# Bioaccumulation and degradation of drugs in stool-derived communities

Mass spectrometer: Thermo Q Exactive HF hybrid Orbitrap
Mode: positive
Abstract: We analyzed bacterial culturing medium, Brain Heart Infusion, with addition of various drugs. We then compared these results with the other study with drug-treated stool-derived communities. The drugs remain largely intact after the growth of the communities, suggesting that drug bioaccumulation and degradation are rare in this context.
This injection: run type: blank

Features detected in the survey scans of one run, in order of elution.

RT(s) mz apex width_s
25 179.1431 1.1e6 4
25 508.3114 1.1e6 2
25 273.1332 1.0e6 2
25 371.2063 1.0e6 3
25 424.2175 1.0e6 2
25 95.0495 1.0e6 4
25 401.2175 1.0e6 4
25 417.2482 1.0e6 2
25 522.2915 1.0e6 3
25 329.1580 9.9e5 4
25 149.0962 9.1e5 4
25 339.1803 9.0e5 3
25 85.0652 8.5e5 2
25 309.1696 8.4e5 2
25 355.1746 8.3e5 3
25 123.0806 2.8e7 3
25 278.1599 2.5e7 2
25 336.2017 2.4e7 2
25 97.0651 2.3e7 4
25 290.1598 2.2e7 2
25 324.2017 1.6e7 2
25 115.0756 1.5e7 2
25 169.0859 1.5e7 3
25 139.0754 1.4e7 2
25 461.2944 1.2e7 2
25 183.1016 1.1e7 2
25 141.0910 9.3e6 2
25 101.0600 8.4e6 2
25 292.1754 8.1e6 2
25 155.1067 7.6e6 2
25 137.0961 7.5e6 4
25 320.1704 5.4e6 3
25 276.1806 5.1e6 3
25 266.1598 5.1e6 2
25 218.1386 5.1e6 2
25 255.1227 5.0e6 2
25 181.1223 4.9e6 4
25 215.1278 4.8e6 4
25 201.1121 4.8e6 2
25 125.0598 4.6e6 2
25 352.1966 4.6e6 2
25 139.1118 4.5e6 4
25 364.1966 4.1e6 4
25 289.1645 4.0e6 2
25 241.1433 3.8e6 2
25 350.1811 3.7e6 2
25 394.2438 3.7e6 2
25 410.2387 3.6e6 2
25 243.1228 3.5e6 2
25 245.1383 3.5e6 2
25 118.0653 3.4e6 8
25 197.1173 3.3e6 4
25 334.2224 3.2e6 2
25 131.0703 3.2e6 2
25 111.0204 3.0e6 2
25 338.2173 3.0e6 2
25 315.1801 2.9e6 3
25 466.2651 2.8e6 2
25 165.0911 2.7e6 4
25 231.0932 2.7e6 1
25 280.1754 2.6e6 1
25 398.2386 2.4e6 2
25 294.1911 2.3e6 2
25 287.1489 2.3e6 2
25 362.1810 2.2e6 3
25 422.3475 2.2e6 2
25 308.1702 2.2e6 2
25 366.2120 2.2e6 3
25 366.2487 2.0e6 2
25 264.1806 2.0e6 2
25 306.1548 1.9e6 3
25 187.0965 1.9e6 2
25 345.1910 1.8e6 4
25 223.1329 1.8e6 3
25 259.1540 1.8e6 2
25 478.2651 1.7e6 4
25 340.1967 1.7e6 2
25 420.2229 1.7e6 4
25 231.1228 1.6e6 2
25 301.2008 1.6e6 2
25 157.1223 1.6e6 2
25 287.1854 1.6e6 3
25 373.2222 1.6e6 2
25 143.0703 1.6e6 2
25 113.0963 1.5e6 4
25 211.0965 1.4e6 4
25 348.1653 1.4e6 2
25 291.1801 1.4e6 2
25 480.2807 1.4e6 2
25 199.0966 1.4e6 2
25 181.0859 1.4e6 2
25 452.2862 1.3e6 1
25 251.1641 1.3e6 4
25 331.1751 1.3e6 2
25 93.0702 1.3e6 4
25 247.1540 1.3e6 1
25 464.2858 1.1e6 4
25 85.0288 1.1e6 3
25 173.1172 1.1e6 2
25 382.2069 1.1e6 2
25 251.1277 1.1e6 4
25 294.1546 1.1e6 2
25 438.2337 1.0e6 3
25 275.1488 1.0e6 2
25 468.2808 1.0e6 2
25 112.0182 9.6e5 6
25 196.0055 9.4e5 1
25 303.1801 9.3e5 2
25 524.3070 9.3e5 2
25 142.9621 8.8e5 4
25 265.1433 8.7e5 4
26 110.0203 3.1e7 2
26 328.9154 1.4e7 4
26 138.9954 1.2e7 20
26 287.8888 1.0e7 3
26 102.1280 9.7e6 20
26 84.0812 6.5e6 2
26 154.9902 5.6e6 4
26 79.0217 5.6e6 6
26 350.2173 5.0e6 3
26 305.8994 4.0e6 4
26 382.2437 3.8e6 2
26 224.0117 2.8e6 24
26 330.9156 2.5e6 2
26 110.5221 2.1e6 2
26 169.9773 1.5e6 7
26 359.8186 1.4e6 4
26 109.0226 1.4e6 2
26 433.8191 1.2e6 2
26 405.8243 9.9e5 2
26 246.8625 8.7e5 3
26 60.0449 7.1e6 8
26 88.1125 3.9e6 14
26 352.2329 2.5e6 3
26 326.9201 1.8e6 4
26 166.0976 1.8e6 2
26 289.8890 1.1e6 2
27 122.0966 3.9e6 3
27 108.0810 3.3e6 2
27 188.0931 2.6e6 6
27 90.0553 1.8e6 15
28 141.9587 1.8e7 6
28 132.1020 7.6e6 8
28 200.9957 5.5e6 19
28 86.0968 2.4e6 13
30 100.0760 1.5e6 11
31 110.0203 1.1e7 12
31 111.0205 1.7e6 5
32 234.1336 1.3e6 3
32 132.1020 7.3e6 2
33 79.0217 1.1e7 6
34 113.9639 5.1e6 7
34 125.0711 3.8e6 19
34 223.9883 1.6e6 29
34 81.0174 2.3e6 2
35 178.9459 1.3e6 5
36 98.5123 5.6e6 3
36 257.1432 4.2e6 8
36 219.9725 3.7e6 4
36 79.0217 4.5e7 4
36 60.0449 4.3e6 4
37 60.0449 4.7e6 1
37 124.0871 4.3e6 12
38 132.1020 7.1e6 5
38 60.0449 4.3e6 2
39 74.0969 4.6e6 3
39 138.0914 1.8e6 6
40 141.9586 1.7e7 5
41 74.0969 4.6e6 2
41 118.0864 4.5e6 34
41 60.0449 4.5e6 7
41 100.0760 1.5e6 51
43 86.0968 2.4e6 6
43 88.1124 3.8e6 2
43 123.0999 2.2e6 2
43 90.0553 1.4e6 10
44 110.0202 7.5e6 13
44 74.0969 4.3e6 3
44 122.0965 2.8e7 4
44 118.0653 1.5e6 2
45 124.0870 5.7e6 8
47 132.1020 7.1e6 9
47 88.1124 4.2e6 3
47 141.9586 1.2e7 15
47 425.9728 1.9e6 7
48 60.0449 4.7e6 6
48 321.0692 3.7e6 5
48 423.1057 2.8e6 4
48 280.0427 2.7e6 5
48 236.0528 1.2e6 5
49 185.0969 3.9e6 5
49 110.0651 2.2e6 4
49 84.0812 1.3e6 11
49 124.0870 6.8e6 4
51 74.0969 4.0e6 7
51 61.0402 2.9e6 23
54 124.0871 7.7e6 3
54 88.1125 5.6e6 9
54 74.0969 4.4e6 3
54 61.0402 2.9e6 1
